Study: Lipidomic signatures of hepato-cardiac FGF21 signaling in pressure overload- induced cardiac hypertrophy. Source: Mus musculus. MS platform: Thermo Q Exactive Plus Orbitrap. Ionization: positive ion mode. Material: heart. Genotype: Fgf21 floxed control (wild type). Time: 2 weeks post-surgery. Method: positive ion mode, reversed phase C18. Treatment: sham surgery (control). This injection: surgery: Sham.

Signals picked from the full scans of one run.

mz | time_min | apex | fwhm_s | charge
930.583 | 6.86 | 2.8e5 | 8 | -
191.253 | 6.86 | 2.4e5 | 8 | -
913.578 | 6.87 | 9.4e5 | 10 | -
623.471 | 6.87 | 9.1e5 | 4 | 1
786.502 | 6.87 | 7.2e5 | 12 | 1
818.565 | 6.87 | 6.1e5 | 10 | -
624.487 | 6.87 | 5.2e5 | 14 | 1
736.566 | 6.87 | 2.4e5 | 15 | -
866.624 | 6.90 | 9.0e5 | 11 | 1
804.551 | 6.90 | 8.7e5 | 20 | 1
196.522 | 6.90 | 2.8e5 | 5 | -
760.528 | 6.93 | 1.9e6 | 10 | 1
1486.023 | 6.93 | 5.8e5 | 6 | 1
198.854 | 6.93 | 4.6e5 | 8 | -
198.851 | 6.93 | 2.6e5 | 9 | -
198.976 | 6.93 | 2.5e5 | 8 | -
198.982 | 6.93 | 1.9e5 | 8 | -
768.591 | 6.95 | 1.5e6 | 10 | 1
551.503 | 6.95 | 4.6e5 | 9 | -
850.558 | 6.95 | 3.9e5 | 16 | -
202.271 | 6.95 | 3.8e5 | 8 | -
740.544 | 6.95 | 2.2e5 | 5 | -
202.268 | 6.96 | 2.1e5 | 8 | -
486.503 | 6.96 | 1.3e5 | 7 | -
880.569 | 6.99 | 9.7e5 | 8 | 1
650.489 | 6.99 | 3.8e5 | 17 | -
199.871 | 6.99 | 3.5e5 | 6 | -
649.480 | 6.99 | 3.2e5 | 11 | -
658.540 | 6.99 | 2.6e5 | 86 | -
199.994 | 6.99 | 1.9e5 | 5 | -
199.997 | 6.99 | 1.7e5 | 5 | -
866.635 | 7.00 | 8.4e5 | 5 | 1
823.590 | 7.00 | 6.8e5 | 8 | -
863.544 | 7.00 | 5.5e5 | 8 | -
812.519 | 7.00 | 4.8e5 | 8 | -
700.571 | 7.00 | 4.6e5 | 8 | -
717.591 | 7.00 | 4.2e5 | 7 | -
754.574 | 7.00 | 4.2e5 | 7 | -
649.501 | 7.00 | 4.0e5 | 16 | -
877.640 | 7.03 | 1.8e6 | 8 | 1
736.585 | 7.03 | 9.7e5 | 9 | 1
891.658 | 7.03 | 8.2e5 | 10 | 1
757.558 | 7.03 | 3.1e5 | 8 | -
729.524 | 7.06 | 2.2e5 | 7 | -
339.289 | 7.08 | 5.9e5 | 8 | -
828.654 | 7.08 | 3.5e5 | 10 | -
567.910 | 7.08 | 2.3e5 | 23 | -
195.743 | 7.08 | 2.0e5 | 10 | -
572.436 | 7.08 | 1.4e5 | 13 | -
193.577 | 7.11 | 5.4e5 | 8 | -
759.255 | 7.11 | 5.1e5 | 8 | -
833.570 | 7.11 | 4.9e5 | 16 | -
758.803 | 7.11 | 2.7e5 | 13 | -
193.706 | 7.11 | 2.2e5 | 7 | -
649.492 | 7.12 | 7.1e5 | 11 | -
193.701 | 7.12 | 4.5e5 | 7 | -
189.763 | 7.12 | 4.0e5 | 8 | -
757.883 | 7.12 | 3.9e5 | 12 | -
313.273 | 7.12 | 3.4e5 | 14 | -
226.120 | 7.12 | 2.9e5 | 15 | -
193.699 | 7.12 | 2.7e5 | 10 | -
197.768 | 7.12 | 2.1e5 | 6 | -
193.829 | 7.12 | 1.8e5 | 7 | -
189.766 | 7.14 | 1.0e6 | 10 | -
193.580 | 7.14 | 8.8e5 | 8 | -
721.559 | 7.14 | 3.7e5 | 9 | -
193.709 | 7.14 | 3.4e5 | 7 | -
680.525 | 7.14 | 3.4e5 | 8 | -
193.830 | 7.14 | 1.9e5 | 5 | -
756.557 | 7.16 | 2.7e5 | 8 | -
802.604 | 7.16 | 2.5e5 | 7 | -
729.528 | 7.16 | 1.7e5 | 12 | -
734.561 | 7.19 | 3.2e5 | 20 | -
445.367 | 7.19 | 1.9e5 | 6 | -
839.561 | 7.20 | 1.7e6 | 15 | 1
690.507 | 7.20 | 6.5e5 | 10 | 1
816.620 | 7.20 | 6.1e5 | 11 | 1
839.544 | 7.20 | 2.6e5 | 10 | -
616.463 | 7.20 | 1.2e5 | 26 | -
430.380 | 7.22 | 1.7e6 | 8 | 1
796.522 | 7.22 | 2.5e5 | 7 | -
706.538 | 7.22 | 1.9e5 | 18 | -
195.122 | 7.22 | 1.5e5 | 13 | -
175.123 | 7.22 | 1.3e5 | 10 | -
429.372 | 7.24 | 1.8e6 | 8 | -
171.185 | 7.24 | 8.5e5 | 10 | -
1482.085 | 7.24 | 4.7e5 | 5 | 1
710.513 | 7.24 | 4.5e5 | 6 | 1
865.650 | 7.24 | 4.1e5 | 6 | -
649.488 | 7.24 | 1.9e5 | 8 | -
158.154 | 7.24 | 1.7e5 | 67 | -
783.558 | 7.25 | 1.2e6 | 9 | -
698.512 | 7.25 | 5.8e5 | 10 | 1
867.565 | 7.25 | 5.5e5 | 8 | 1
884.615 | 7.25 | 3.3e5 | 11 | -
433.329 | 7.25 | 3.1e5 | 8 | 2
704.578 | 7.25 | 2.7e5 | 19 | -
526.431 | 7.25 | 1.3e5 | 31 | -
305.302 | 7.25 | 1.0e5 | 66 | -
269.210 | 7.25 | 9.6e4 | 12 | -
172.152 | 7.25 | 8.3e4 | 22 | -
267.159 | 7.25 | 7.9e4 | 10 | -
850.558 | 7.28 | 1.7e6 | 12 | 1
850.540 | 7.28 | 3.0e5 | 7 | 1
895.615 | 7.28 | 2.0e5 | 10 | -
1475.148 | 7.28 | 2.0e5 | 5 | 1
192.852 | 7.28 | 1.5e5 | 10 | -
909.631 | 7.28 | 1.4e5 | 12 | -
773.531 | 7.28 | 1.4e5 | 12 | -
161.107 | 7.28 | 1.2e5 | 70 | -
877.642 | 7.28 | 1.1e5 | 9 | -
170.096 | 7.28 | 1.1e5 | 65 | -
614.483 | 7.28 | 9.3e4 | 23 | -
170.173 | 7.28 | 8.2e4 | 27 | -
192.974 | 7.28 | 7.5e4 | 7 | -
628.538 | 7.30 | 3.7e5 | 9 | -
704.558 | 7.30 | 3.0e5 | 12 | -
951.678 | 7.30 | 1.9e5 | 12 | 1
424.362 | 7.30 | 1.6e5 | 62 | -
824.577 | 7.32 | 6.4e5 | 8 | 1
842.565 | 7.32 | 5.3e5 | 13 | 1
937.662 | 7.32 | 4.0e5 | 15 | 1
878.638 | 7.32 | 2.3e5 | 13 | -
482.404 | 7.32 | 1.7e5 | 46 | -
748.585 | 7.32 | 1.7e5 | 8 | -
599.474 | 7.32 | 9.1e4 | 9 | -
200.567 | 7.32 | 8.9e4 | 8 | -
730.575 | 7.34 | 4.9e5 | 14 | 1
1498.083 | 7.34 | 4.6e5 | 8 | 1
826.557 | 7.34 | 2.8e5 | 13 | -
827.626 | 7.34 | 2.7e5 | 8 | 1
1489.044 | 7.34 | 1.7e5 | 9 | -
570.457 | 7.34 | 1.4e5 | 23 | -
200.569 | 7.34 | 1.3e5 | 6 | -
196.269 | 7.34 | 1.1e5 | 7 | -
755.608 | 7.34 | 9.5e4 | 6 | -
600.469 | 7.34 | 9.2e4 | 7 | -
214.227 | 7.34 | 8.7e4 | 28 | -
1480.035 | 7.36 | 8.0e5 | 8 | 1
690.543 | 7.36 | 6.4e5 | 12 | -
599.503 | 7.36 | 5.8e5 | 10 | 1
749.616 | 7.36 | 3.5e5 | 8 | 1
780.591 | 7.36 | 3.5e5 | 19 | 1
619.773 | 7.36 | 3.0e5 | 17 | 3
762.504 | 7.36 | 2.5e5 | 11 | 1
465.081 | 7.36 | 2.0e5 | 16 | -
804.588 | 7.36 | 1.8e5 | 16 | -
528.410 | 7.36 | 1.5e5 | 72 | -
841.640 | 7.36 | 1.4e5 | 10 | -
771.570 | 7.36 | 1.0e5 | 12 | -
610.576 | 7.36 | 9.0e4 | 13 | -
376.232 | 7.36 | 7.5e4 | 6 | -
736.529 | 7.38 | 3.2e5 | 13 | -
762.601 | 7.38 | 2.9e5 | 8 | 1
852.608 | 7.38 | 2.2e5 | 9 | 1
778.576 | 7.38 | 1.7e5 | 8 | -
928.654 | 7.38 | 1.7e5 | 15 | 2
783.861 | 7.38 | 1.1e5 | 6 | -
176.128 | 7.38 | 1.1e5 | 26 | -
167.154 | 7.39 | 9.2e5 | 4 | -
842.636 | 7.39 | 6.6e5 | 12 | 1
558.384 | 7.39 | 2.8e5 | 6 | -
805.554 | 7.39 | 2.1e5 | 11 | -
464.830 | 7.39 | 1.8e5 | 11 | -
837.070 | 7.39 | 1.5e5 | 19 | -
558.719 | 7.39 | 1.2e5 | 17 | -
864.622 | 7.39 | 1.0e5 | 15 | -
282.278 | 7.39 | 9.6e4 | 25 | -
691.547 | 7.41 | 2.2e5 | 13 | -
828.548 | 7.41 | 1.5e5 | 19 | -
222.148 | 7.41 | 8.2e4 | 20 | -
787.577 | 7.42 | 9.0e5 | 7 | 1
836.524 | 7.42 | 1.6e5 | 16 | -
494.881 | 7.42 | 1.5e5 | 14 | 2
829.624 | 7.42 | 8.2e4 | 12 | -
788.525 | 7.44 | 5.9e5 | 9 | 1
619.438 | 7.44 | 3.0e5 | 13 | -
1478.112 | 7.44 | 2.7e5 | 7 | 1
837.573 | 7.44 | 1.5e5 | 13 | -
861.599 | 7.44 | 1.5e5 | 8 | -
929.655 | 7.44 | 1.0e5 | 10 | -
640.587 | 7.44 | 9.7e4 | 6 | -
162.127 | 7.44 | 8.3e4 | 25 | -
183.078 | 7.47 | 1.0e5 | 17 | -
346.222 | 7.47 | 9.5e4 | 19 | -
641.551 | 7.47 | 8.4e4 | 7 | -
814.570 | 7.50 | 1.4e6 | 13 | 1
171.185 | 7.50 | 9.0e5 | 18 | -
702.492 | 7.50 | 8.9e5 | 10 | 2
817.554 | 7.50 | 7.1e5 | 10 | -
468.663 | 7.50 | 2.8e5 | 10 | 3
1403.975 | 7.50 | 2.1e5 | 10 | 1
837.528 | 7.50 | 1.1e5 | 14 | -
270.315 | 7.50 | 9.7e4 | 66 | -
394.352 | 7.50 | 7.5e4 | 15 | -
791.562 | 7.52 | 1.7e6 | 11 | -
730.541 | 7.52 | 1.7e6 | 8 | 1
850.645 | 7.52 | 7.1e5 | 33 | 1
169.170 | 7.52 | 6.8e5 | 20 | -
760.530 | 7.52 | 2.3e5 | 11 | -
